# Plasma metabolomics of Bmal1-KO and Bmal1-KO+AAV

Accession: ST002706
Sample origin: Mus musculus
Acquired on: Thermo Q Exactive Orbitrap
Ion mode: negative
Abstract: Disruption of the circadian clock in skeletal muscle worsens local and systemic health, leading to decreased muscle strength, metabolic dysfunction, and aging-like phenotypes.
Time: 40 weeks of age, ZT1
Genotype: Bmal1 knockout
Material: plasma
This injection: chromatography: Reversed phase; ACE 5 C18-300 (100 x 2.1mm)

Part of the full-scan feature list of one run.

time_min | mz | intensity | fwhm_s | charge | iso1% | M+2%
6.80 | 365.134 | 1.1e5 | 2 | 1 | 19 | -
6.80 | 225.088 | 6.5e5 | 3 | 1 | 10 | 1
6.80 | 217.015 | 1.2e5 | 3 | - | - | -
6.80 | 244.028 | 1.0e5 | 3 | 1 | 11 | -
6.80 | 149.028 | 6.9e5 | 3 | 1 | 6 | 4
6.83 | 158.082 | 2.3e5 | 3 | 1 | 8 | -
6.83 | 185.056 | 1.6e5 | 3 | 1 | 8 | -
6.84 | 324.093 | 4.0e5 | 3 | 1 | 13 | 4
6.85 | 263.022 | 2.0e5 | 3 | 1 | 10 | -
6.85 | 212.056 | 1.0e5 | 2 | - | - | -
6.86 | 144.066 | 2.4e5 | 3 | 1 | 6 | -
6.87 | 109.029 | 2.8e5 | 6 | 1 | 7 | -
6.87 | 278.955 | 1.0e5 | 5 | 1 | 10 | -
6.87 | 256.973 | 2.1e5 | 5 | - | - | -
6.87 | 322.101 | 2.1e5 | 4 | 1 | 14 | -
6.89 | 267.098 | 6.9e5 | 3 | 1 | 13 | 2
6.89 | 247.022 | 1.1e5 | 16 | - | - | -
6.89 | 323.037 | 4.5e5 | 3 | 1 | 11 | 8
6.90 | 284.088 | 3.6e5 | 2 | 1 | 13 | 2
6.91 | 377.108 | 4.7e5 | 2 | 1 | 17 | 4
6.91 | 201.033 | 4.4e5 | 3 | 1 | 7 | 6
6.91 | 279.108 | 1.5e5 | 3 | 1 | 12 | -
6.91 | 90.027 | 1.1e5 | 13 | - | - | -
6.91 | 167.035 | 1.9e5 | 3 | - | - | -
6.91 | 233.012 | 1.9e5 | 2 | 1 | 9 | 16
6.91 | 292.085 | 1.6e5 | 2 | 1 | 14 | -
6.91 | 247.026 | 1.0e5 | 1 | - | - | -
6.92 | 131.071 | 2.1e5 | 3 | 1 | 8 | -
6.93 | 180.038 | 1.1e5 | 12 | - | - | -
6.94 | 386.120 | 1.0e5 | 2 | 1 | 16 | -
6.94 | 261.007 | 2.6e5 | 3 | 1 | 10 | -
6.95 | 346.107 | 1.7e5 | 2 | 1 | 14 | -
6.95 | 259.013 | 1.3e5 | 5 | 1 | 12 | -
6.95 | 107.050 | 9.8e4 | 12 | - | - | -
6.95 | 108.045 | 4.2e5 | 3 | 1 | 7 | -
6.95 | 220.022 | 4.0e5 | 3 | 1 | 8 | -
6.95 | 281.100 | 2.8e5 | 3 | 1 | 15 | -
6.95 | 304.079 | 2.4e5 | 3 | 1 | 15 | -
6.96 | 187.014 | 1.9e5 | 5 | 1 | 9 | -
6.96 | 300.083 | 1.0e5 | 3 | 1 | 15 | -
6.97 | 213.004 | 6.2e5 | 3 | 1 | 10 | -
6.97 | 265.030 | 2.4e5 | 5 | - | - | -
6.97 | 212.020 | 1.5e5 | 3 | - | - | -
6.97 | 241.069 | 1.5e5 | 5 | - | - | -
6.97 | 131.059 | 1.2e5 | 5 | - | - | -
6.97 | 193.061 | 1.4e5 | 3 | 1 | 9 | -
7.00 | 188.092 | 1.1e5 | 3 | 1 | 10 | -
7.01 | 90.027 | 9.8e4 | 2 | - | - | -
7.04 | 253.082 | 1.6e5 | 3 | 1 | 14 | -
7.04 | 131.071 | 2.3e5 | 3 | 1 | 6 | -
7.07 | 176.038 | 6.5e5 | 4 | - | - | -
7.07 | 331.091 | 1.1e5 | 2 | 1 | 16 | -
7.07 | 189.076 | 1.1e5 | 3 | 1 | 8 | -
7.08 | 271.093 | 1.2e5 | 3 | 1 | 11 | -
7.08 | 244.026 | 1.1e5 | 4 | 1 | 9 | -
7.08 | 357.177 | 1.5e5 | 3 | 1 | 18 | -
7.09 | 201.022 | 2.2e5 | 3 | 1 | 9 | 4
7.09 | 365.017 | 1.1e5 | 4 | 1 | 14 | -
7.10 | 303.072 | 2.6e5 | 2 | 1 | 13 | -
7.10 | 248.960 | 1.7e5 | 47 | - | - | -
7.10 | 242.943 | 1.2e5 | 57 | - | - | -
7.12 | 271.129 | 1.5e5 | 2 | 1 | 10 | -
7.12 | 197.058 | 1.1e5 | 3 | 1 | 8 | -
7.13 | 232.976 | 5.8e5 | 4 | 1 | 8 | 4
7.13 | 315.071 | 1.2e5 | 2 | 1 | 15 | -
7.13 | 156.066 | 8.5e5 | 3 | 1 | 7 | -
7.13 | 224.054 | 9.9e4 | 3 | - | - | -
7.14 | 294.057 | 1.2e5 | 2 | 1 | 12 | -
7.14 | 270.095 | 1.0e5 | 2 | - | - | -
7.14 | 216.041 | 9.8e4 | 3 | - | - | -
7.15 | 160.842 | 1.7e5 | 2 | - | - | -
7.15 | 162.839 | 1.7e5 | 2 | - | - | -
7.16 | 300.981 | 1.8e5 | 3 | 1 | 10 | -
7.16 | 300.083 | 1.1e5 | 2 | 1 | 13 | -
7.16 | 435.064 | 6.3e5 | 2 | 1 | 17 | 10
7.16 | 457.046 | 4.7e5 | 2 | 1 | 18 | 9
7.16 | 306.997 | 4.3e5 | 3 | 1 | 10 | 5
7.16 | 479.028 | 2.2e5 | 2 | 1 | 14 | 9
7.16 | 254.984 | 1.6e5 | 3 | 1 | 8 | 12
7.16 | 129.049 | 1.4e5 | 3 | - | - | -
7.16 | 90.027 | 1.2e5 | 9 | - | - | -
7.17 | 295.129 | 6.8e5 | 2 | 1 | 17 | -
7.17 | 229.976 | 1.6e5 | 2 | - | - | -
7.17 | 167.032 | 1.1e5 | 3 | - | - | -
7.18 | 279.995 | 4.5e5 | 2 | 1 | 9 | 9
7.19 | 174.023 | 1.3e5 | 3 | 1 | 11 | -
7.20 | 308.080 | 1.3e5 | 3 | 1 | 13 | -
7.20 | 391.122 | 9.5e4 | 3 | 1 | 16 | -
7.21 | 401.108 | 2.8e5 | 2 | 1 | 17 | 4
7.21 | 231.087 | 2.2e5 | 3 | 1 | 12 | -
7.23 | 327.083 | 4.8e5 | 3 | 1 | 15 | -
7.23 | 215.049 | 1.7e5 | 9 | - | - | -
7.24 | 226.069 | 1.5e5 | 3 | 1 | 7 | -
7.24 | 184.061 | 9.7e4 | 2 | 1 | 10 | -
7.24 | 227.103 | 9.6e4 | 3 | 1 | 12 | -
7.24 | 274.093 | 3.6e5 | 3 | 1 | 11 | -
7.24 | 285.054 | 1.3e5 | 3 | 1 | 13 | -
7.25 | 261.007 | 1.4e5 | 3 | 1 | 12 | -
7.26 | 233.012 | 3.0e5 | 3 | 1 | 9 | 5
7.26 | 93.033 | 2.0e5 | 1 | 1 | 10 | -
7.27 | 226.035 | 1.9e5 | 2 | 1 | 12 | -
7.27 | 313.092 | 1.5e5 | 2 | 1 | 16 | -
7.27 | 256.093 | 1.0e5 | 3 | - | - | -
7.28 | 232.976 | 1.3e5 | 4 | 1 | 9 | -
7.28 | 88.987 | 3.9e5 | 1 | - | - | -
7.29 | 229.155 | 1.5e5 | 2 | - | - | -
7.29 | 281.111 | 9.9e4 | 3 | - | - | -
7.29 | 230.949 | 2.0e5 | 5 | 1 | 11 | 37
7.29 | 259.129 | 8.3e5 | 2 | 1 | 13 | -
7.29 | 308.965 | 5.3e5 | 5 | 1 | 12 | -
7.30 | 79.956 | 3.0e5 | 2 | - | - | -
7.30 | 302.949 | 2.2e5 | 4 | - | - | -
7.30 | 384.946 | 1.9e5 | 4 | 1 | 18 | 19
7.30 | 467.141 | 1.3e5 | 2 | 1 | 28 | -
7.30 | 173.225 | 1.2e5 | 1 | - | - | -
7.30 | 172.753 | 1.2e5 | 1 | - | - | -
7.30 | 90.027 | 1.2e5 | 7 | - | - | -
7.30 | 253.119 | 6.1e5 | 3 | 1 | 15 | -
7.30 | 392.047 | 2.7e5 | 3 | 1 | 19 | 10
7.30 | 224.054 | 1.2e5 | 3 | - | - | -
7.30 | 346.989 | 1.2e5 | 3 | 1 | 20 | -
7.30 | 335.134 | 9.5e4 | 3 | - | - | -
7.30 | 88.987 | 3.8e5 | 2 | - | - | -
7.30 | 220.064 | 2.5e5 | 3 | 1 | 13 | -
7.30 | 252.948 | 1.4e5 | 3 | - | - | -
7.30 | 279.101 | 1.2e5 | 2 | - | - | -
7.31 | 175.097 | 3.0e5 | 2 | 1 | 11 | -
7.31 | 531.080 | 1.0e5 | 2 | 1 | 24 | -
7.31 | 379.064 | 1.9e5 | 3 | 1 | 24 | -
7.31 | 252.036 | 1.7e5 | 2 | 1 | 7 | 7
7.31 | 241.981 | 1.4e5 | 4 | - | - | -
7.32 | 285.004 | 1.9e5 | 7 | 1 | 13 | -
7.32 | 257.968 | 1.1e5 | 7 | - | - | -
7.33 | 173.228 | 1.1e5 | 2 | - | - | -
7.34 | 194.045 | 2.7e5 | 2 | - | - | -
7.34 | 329.030 | 1.3e5 | 3 | 1 | 10 | 14
7.36 | 158.978 | 3.6e5 | 85 | - | - | -
7.36 | 210.040 | 2.2e5 | 2 | 1 | 9 | -
7.36 | 223.072 | 1.1e5 | 3 | 1 | 11 | -
7.37 | 189.076 | 1.5e5 | 3 | 1 | 10 | -
7.38 | 219.087 | 1.3e5 | 3 | 1 | 11 | -
7.38 | 277.119 | 5.7e5 | 3 | 1 | 14 | 1
7.38 | 313.056 | 4.8e5 | 3 | 1 | 14 | 3
7.38 | 216.981 | 2.4e5 | 3 | 1 | 10 | -
7.38 | 157.050 | 1.0e5 | 3 | 1 | 8 | -
7.39 | 342.082 | 1.4e5 | 2 | 1 | 14 | -
7.39 | 313.092 | 1.5e5 | 3 | 1 | 16 | -
7.42 | 258.041 | 4.3e5 | 3 | 1 | 9 | 3
7.42 | 227.997 | 1.7e5 | 3 | 1 | 10 | -
7.43 | 324.072 | 3.9e5 | 3 | 1 | 16 | 3
7.43 | 221.056 | 3.7e5 | 2 | 1 | 11 | 2
7.44 | 242.012 | 5.0e5 | 2 | 1 | 10 | 4
7.44 | 319.054 | 3.7e5 | 2 | 1 | 13 | -
7.44 | 209.093 | 2.1e5 | 3 | 1 | 11 | -
7.44 | 297.072 | 8.0e5 | 2 | 1 | 13 | 2
7.44 | 153.019 | 6.0e5 | 3 | 1 | 6 | -
7.45 | 239.997 | 6.5e5 | 3 | 1 | 10 | 4
7.45 | 237.051 | 1.2e5 | 5 | 1 | 9 | -
7.46 | 226.069 | 2.6e5 | 3 | 1 | 8 | -
7.46 | 327.083 | 2.4e5 | 3 | 1 | 14 | -
7.47 | 143.035 | 1.7e5 | 3 | 1 | 6 | -
7.47 | 99.045 | 4.5e5 | 3 | 1 | 6 | -
7.47 | 167.032 | 1.0e5 | 3 | - | - | -
7.48 | 311.074 | 1.3e5 | 2 | 1 | 12 | -
7.48 | 331.060 | 2.8e5 | 2 | 1 | 16 | 7
7.48 | 249.007 | 1.2e5 | 2 | 1 | 9 | -
7.49 | 281.111 | 7.2e5 | 3 | 1 | 12 | 2
7.49 | 128.035 | 2.0e5 | 3 | - | - | -
7.49 | 268.973 | 1.1e5 | 4 | 1 | 10 | -
7.49 | 349.098 | 1.1e5 | 3 | 1 | 16 | -
7.50 | 336.072 | 8.3e5 | 3 | 1 | 17 | 3
7.50 | 228.087 | 2.5e5 | 2 | 1 | 12 | -
7.50 | 176.002 | 1.3e5 | 3 | - | - | -
7.51 | 261.007 | 2.5e5 | 3 | 1 | 11 | 5
7.51 | 162.023 | 1.7e5 | 2 | 1 | 13 | 6
7.52 | 148.044 | 2.7e5 | 2 | 1 | 10 | 5
7.52 | 277.086 | 1.2e5 | 2 | 1 | 15 | -
7.53 | 260.150 | 1.0e5 | 2 | 1 | 16 | -
7.54 | 169.014 | 1.3e5 | 2 | - | - | -
7.55 | 324.072 | 5.4e5 | 2 | - | - | -
7.55 | 125.024 | 2.4e5 | 2 | 1 | 6 | -
7.55 | 278.105 | 1.0e5 | 3 | 1 | 13 | -
7.56 | 287.149 | 1.3e5 | 3 | 1 | 14 | -
7.56 | 241.026 | 7.5e5 | 3 | 1 | 8 | 5
7.56 | 281.100 | 3.7e5 | 3 | 1 | 15 | -
7.56 | 241.069 | 2.6e5 | 4 | 1 | 11 | -
7.56 | 187.014 | 2.0e5 | 5 | 1 | 9 | 34
7.56 | 274.039 | 1.8e5 | 3 | 1 | 13 | -
7.56 | 325.083 | 1.5e5 | 2 | 1 | 16 | -
7.56 | 368.153 | 1.2e5 | 3 | 1 | 27 | -
7.57 | 365.134 | 3.0e5 | 3 | 1 | 19 | 4
7.57 | 265.030 | 2.9e5 | 4 | - | - | -
7.57 | 259.013 | 1.2e5 | 5 | - | - | -
7.57 | 88.987 | 2.1e5 | 4 | - | - | -
7.57 | 214.033 | 1.3e5 | 4 | - | - | -
7.58 | 309.072 | 2.0e5 | 3 | 1 | 14 | -
7.58 | 283.056 | 1.8e5 | 3 | 1 | 13 | -
7.58 | 239.067 | 1.6e5 | 3 | 1 | 11 | -
7.58 | 215.009 | 2.0e5 | 1 | 1 | 15 | -
7.58 | 189.076 | 1.6e5 | 3 | 1 | 9 | -
